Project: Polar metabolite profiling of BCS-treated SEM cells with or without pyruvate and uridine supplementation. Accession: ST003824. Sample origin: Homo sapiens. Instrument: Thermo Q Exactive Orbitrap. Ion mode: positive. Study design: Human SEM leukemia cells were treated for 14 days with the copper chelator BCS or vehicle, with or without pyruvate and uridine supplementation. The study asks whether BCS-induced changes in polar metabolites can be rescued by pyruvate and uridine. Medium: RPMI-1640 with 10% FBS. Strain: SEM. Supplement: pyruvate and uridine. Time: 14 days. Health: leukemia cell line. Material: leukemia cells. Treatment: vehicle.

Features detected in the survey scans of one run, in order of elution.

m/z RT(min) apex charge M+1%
123.040 7.85 1.1e5 - -
161.092 7.85 4.6e4 - -
261.120 7.85 4.0e4 - -
329.046 7.85 4.0e4 - -
277.102 7.88 2.4e5 - -
230.113 7.88 1.3e5 - -
201.087 7.88 1.0e5 - -
139.018 7.88 6.6e4 - -
218.113 7.88 6.2e4 - -
597.969 7.88 6.2e4 - -
87.044 7.88 4.6e4 - -
138.076 7.88 4.0e4 - -
155.045 7.90 5.0e5 1 7
277.088 7.90 3.5e5 - -
160.133 7.90 2.4e5 - -
195.037 7.90 2.3e5 - -
292.113 7.90 2.3e5 - -
211.011 7.90 4.9e4 - -
374.164 7.90 3.9e4 - -
326.252 7.90 3.7e4 - -
183.076 7.93 4.5e4 - -
187.071 7.93 3.8e4 - -
201.123 7.93 3.7e4 - -
257.149 7.93 3.6e4 - -
310.221 7.93 3.6e4 - -
329.060 7.95 2.3e5 - -
351.042 7.95 1.9e5 - -
144.102 7.95 1.4e5 - -
200.055 7.95 8.6e4 - -
192.086 7.95 6.7e4 - -
296.071 7.95 3.9e4 - -
109.101 7.95 3.6e4 - -
166.053 7.98 3.6e5 - -
336.022 7.98 2.4e5 - -
168.065 7.98 1.7e5 - -
202.082 7.98 7.8e4 - -
275.074 7.98 6.1e4 - -
162.997 7.98 5.4e4 - -
116.143 7.98 5.3e4 - -
211.071 7.98 4.5e4 - -
173.092 8.00 5.0e5 - -
156.102 8.03 1.4e5 - -
219.097 8.03 1.2e5 - -
158.092 8.03 6.4e4 - -
112.075 8.05 7.8e4 - -
274.187 8.05 4.7e4 - -
244.128 8.08 1.5e5 - -
311.107 8.08 1.3e5 - -
209.003 8.08 9.2e4 - -
213.123 8.08 8.8e4 - -
149.026 8.10 4.4e5 - -
185.055 8.10 3.2e5 - -
148.097 8.10 2.2e5 - -
469.274 8.10 1.1e5 - -
167.045 8.10 1.1e5 - -
367.091 8.10 1.0e5 - -
137.034 8.10 8.4e4 - -
147.022 8.10 6.4e4 - -
116.107 8.10 4.4e4 - -
205.191 8.13 2.8e5 - -
151.029 8.13 1.9e5 - -
161.164 8.13 1.6e5 - -
359.037 8.13 9.2e4 - -
74.023 8.13 7.7e4 - -
163.071 8.13 7.3e4 - -
760.575 8.13 5.8e4 - -
106.086 8.15 4.8e5 - -
331.043 8.15 1.1e5 - -
303.081 8.15 9.6e4 - -
159.076 8.15 7.9e4 - -
118.122 8.15 7.6e4 - -
198.185 8.15 4.0e4 - -
247.092 8.18 3.2e5 - -
247.128 8.18 3.1e5 - -
203.102 8.18 2.7e5 - -
178.122 8.18 1.8e5 - -
171.040 8.18 9.0e4 - -
326.087 8.18 6.8e4 - -
261.242 8.18 4.7e4 - -
152.070 8.18 4.4e4 - -
276.118 8.20 8.1e4 - -
292.114 8.23 2.9e5 - -
366.113 8.23 2.8e5 - -
180.086 8.23 2.4e5 - -
250.050 8.23 1.8e5 - -
185.044 8.23 1.8e5 - -
430.089 8.23 1.7e5 - -
413.060 8.23 1.6e5 - -
194.102 8.23 1.4e5 - -
298.092 8.23 1.4e5 - -
129.066 8.23 1.3e5 - -
112.039 8.23 1.1e5 - -
127.050 8.23 1.1e5 - -
336.071 8.23 1.0e5 - -
186.076 8.23 9.6e4 - -
150.076 8.23 9.2e4 - -
139.039 8.23 8.5e4 - -
222.112 8.23 7.3e4 - -
569.059 8.23 7.2e4 - -
260.075 8.23 7.0e4 - -
